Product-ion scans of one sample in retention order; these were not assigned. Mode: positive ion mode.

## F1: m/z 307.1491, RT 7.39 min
40-100%: 289.144. 10-40%: 175.039, 271.133. 0-10%: 55.053, 187.039, 189.055, 201.053, 261.149.

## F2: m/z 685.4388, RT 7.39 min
40-100%: 639.443, 685.448. 10-40%: 423.274, 469.274. 0-10%: 69.068, 93.069, 175.041, 197.104, 215.054, 239.162, 267.158, 347.220, 421.997, 441.275, 442.285, 455.256, 470.275, 535.396, 581.408, 582.408, 639.248, 640.439.

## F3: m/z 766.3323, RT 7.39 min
40-100%: 442.187, 748.334, 766.343. 10-40%: 460.197. 0-10%: 213.100, 245.212, 442.370, 443.185, 456.210, 512.291, 748.721, 748.759, 749.270, 749.335.

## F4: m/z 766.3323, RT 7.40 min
40-100%: 213.102. 10-40%: 185.107, 230.093, 289.141, 442.186. 0-10%: 242.094, 253.096, 307.158, 396.176, 414.193.

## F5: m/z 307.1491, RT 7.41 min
40-100%: 289.143. 10-40%: 175.039, 271.133. 0-10%: 187.039, 189.053, 201.054, 261.146.

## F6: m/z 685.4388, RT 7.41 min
40-100%: 639.442, 685.448. 10-40%: 423.270, 469.275. 0-10%: 215.050, 239.162, 283.257, 303.222, 365.222, 405.259, 424.262, 441.283, 470.196, 471.213, 487.282, 535.402, 581.408, 593.352, 637.406, 640.452, 641.601, 682.232.

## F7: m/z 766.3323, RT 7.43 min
40-100%: 442.185, 748.328, 766.343. 0-10%: 229.114, 443.179, 458.240, 461.198, 560.114, 717.356, 734.153, 746.944, 749.308, 749.344, 757.380.

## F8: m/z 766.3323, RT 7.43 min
40-100%: 213.102. 10-40%: 185.108, 230.091, 442.186. 0-10%: 45.034, 60.044, 119.084, 130.064, 196.987, 214.103, 228.075, 229.084, 242.089, 289.140, 307.153, 414.191, 424.177, 442.428, 443.190, 663.286.

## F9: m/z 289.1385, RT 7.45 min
40-100%: 175.039, 271.133. 10-40%: 67.054, 91.053, 95.084, 191.028.

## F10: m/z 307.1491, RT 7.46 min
40-100%: 289.144. 10-40%: 175.039, 271.133. 0-10%: 187.040, 201.054.

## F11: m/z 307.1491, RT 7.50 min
40-100%: 289.144. 10-40%: 175.039, 271.133. 0-10%: 187.038, 189.055, 201.054.

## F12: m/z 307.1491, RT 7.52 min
40-100%: 289.143. 10-40%: 175.039, 271.133. 0-10%: 187.038, 201.054, 203.068.

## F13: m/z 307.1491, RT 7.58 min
40-100%: 289.143. 10-40%: 175.039, 271.131. 0-10%: 187.040, 189.054, 201.055.

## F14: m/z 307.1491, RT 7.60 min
40-100%: 289.143. 10-40%: 175.039, 271.133. 0-10%: 187.040, 189.055, 201.054, 261.148.

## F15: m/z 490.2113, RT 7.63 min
40-100%: 242.079, 271.128. 10-40%: 111.076, 272.136, 299.096, 339.102, 341.110, 360.121, 362.131, 402.162. 0-10%: 271.321, 472.150, 472.211.

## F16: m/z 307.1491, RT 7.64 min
40-100%: 289.143. 10-40%: 175.038, 271.133. 0-10%: 55.053, 187.039, 189.054, 261.148.

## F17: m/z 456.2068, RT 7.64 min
40-100%: 242.079, 256.090, 383.260, 415.185. 10-40%: 185.094, 186.224, 228.075, 339.242, 453.959. 0-10%: 258.215, 405.141.

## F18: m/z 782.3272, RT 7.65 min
40-100%: 440.171. 10-40%: 458.182. 0-10%: 307.153, 441.177, 764.325.

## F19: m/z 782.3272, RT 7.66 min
40-100%: 213.103, 289.143. 10-40%: 228.076, 307.154, 440.171. 0-10%: 185.107, 240.077.

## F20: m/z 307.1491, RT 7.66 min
40-100%: 289.144. 10-40%: 175.039, 271.134. 0-10%: 187.038, 189.055.

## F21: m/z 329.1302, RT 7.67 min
40-100%: 329.135. 10-40%: 117.074, 258.124, 311.123. 0-10%: 107.084, 118.071, 161.134, 179.073, 286.230.

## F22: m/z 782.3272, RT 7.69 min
40-100%: 440.171, 782.339. 10-40%: 458.181. 0-10%: 307.154, 441.172, 764.328.

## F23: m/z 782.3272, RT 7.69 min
40-100%: 213.102, 289.143. 10-40%: 228.076, 307.154, 440.171. 0-10%: 185.107, 240.075.

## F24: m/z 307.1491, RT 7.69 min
40-100%: 289.143. 10-40%: 175.038, 271.133. 0-10%: 187.039, 189.052, 205.048, 215.067, 307.151.

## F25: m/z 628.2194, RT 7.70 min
40-100%: 255.087, 256.091. 10-40%: 122.067, 148.039, 162.943, 203.034, 236.045, 287.044, 287.068, 295.188, 308.123, 338.135, 351.990, 400.152, 406.136, 600.229. 0-10%: 235.038, 291.217, 384.126, 414.172, 415.185, 612.192.

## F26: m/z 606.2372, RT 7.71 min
40-100%: 606.245. 10-40%: 213.053, 234.109, 373.144. 0-10%: 159.079, 226.059, 267.102, 279.105, 279.136, 326.141, 373.665, 430.199, 488.373, 507.133, 510.884, 523.214, 545.641, 560.212, 565.211, 586.208, 588.278.

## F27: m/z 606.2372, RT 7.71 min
40-100%: 331.133, 373.144. 10-40%: 159.079, 234.111, 253.085, 265.084, 267.102, 279.102, 280.107, 301.149, 326.143, 542.280, 606.241. 0-10%: 198.095, 199.089, 266.092, 281.072, 287.172, 331.096, 345.149, 374.147, 502.180, 525.196.

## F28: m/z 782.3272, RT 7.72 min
40-100%: 440.171, 782.338. 10-40%: 458.182. 0-10%: 213.101, 289.145, 307.154, 441.176, 764.328.

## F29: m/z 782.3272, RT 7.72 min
40-100%: 213.102, 228.076, 289.143. 10-40%: 185.108, 307.153, 440.172. 0-10%: 214.108, 290.147.

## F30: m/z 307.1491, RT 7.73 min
40-100%: 289.144. 10-40%: 175.039, 271.133. 0-10%: 187.038, 189.055, 290.147.

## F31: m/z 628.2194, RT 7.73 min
40-100%: 255.086, 256.096, 628.227. 10-40%: 57.032, 193.049, 327.117, 400.155, 554.297. 0-10%: 86.106, 156.096, 256.251.

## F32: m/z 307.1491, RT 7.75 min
40-100%: 289.143. 10-40%: 175.040, 271.133. 0-10%: 187.039, 189.055, 191.037.

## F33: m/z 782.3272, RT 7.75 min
40-100%: 440.170, 782.338. 10-40%: 458.181. 0-10%: 213.102, 307.156, 441.175, 764.329.

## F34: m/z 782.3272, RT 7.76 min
40-100%: 213.102, 289.143. 10-40%: 185.107, 228.077, 307.154, 440.170. 0-10%: 201.103, 214.104, 240.077, 290.144, 307.759.

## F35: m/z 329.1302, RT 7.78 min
40-100%: 75.025, 117.071, 172.122, 197.973, 258.065, 285.146, 311.130. 10-40%: 87.006, 137.061, 159.118, 193.087, 217.085, 273.089, 311.164.

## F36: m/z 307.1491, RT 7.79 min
40-100%: 289.143. 10-40%: 175.039, 271.133. 0-10%: 55.054, 187.038, 189.054, 201.053, 261.145.

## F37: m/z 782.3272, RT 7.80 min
40-100%: 440.171. 10-40%: 458.185, 764.324, 782.335. 0-10%: 307.147, 438.048, 440.497, 441.073, 441.172, 452.326.

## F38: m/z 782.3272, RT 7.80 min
40-100%: 213.102, 228.077, 289.143. 10-40%: 185.106, 307.155, 440.171. 0-10%: 104.048, 214.098, 271.104, 311.164, 394.169, 394.924, 422.158, 440.475, 441.171, 472.187, 500.206, 688.130, 696.451.

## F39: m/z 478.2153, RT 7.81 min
40-100%: 227.105, 234.111, 245.116, 478.221. 10-40%: 145.065, 163.150, 199.110, 201.127, 337.272, 416.224, 442.198, 460.212, 460.278. 0-10%: 173.129, 203.102, 217.123, 392.257, 425.381, 434.233, 437.094, 442.167.

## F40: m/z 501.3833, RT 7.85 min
40-100%: 91.053, 94.039, 128.964, 173.093, 194.126, 216.981, 316.091, 379.043. 10-40%: 60.045, 104.045, 126.063, 198.104, 251.186.

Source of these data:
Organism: Penicillium atrosanguineum
Mass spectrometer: 6545 Q-TOF LC/MS
Preparation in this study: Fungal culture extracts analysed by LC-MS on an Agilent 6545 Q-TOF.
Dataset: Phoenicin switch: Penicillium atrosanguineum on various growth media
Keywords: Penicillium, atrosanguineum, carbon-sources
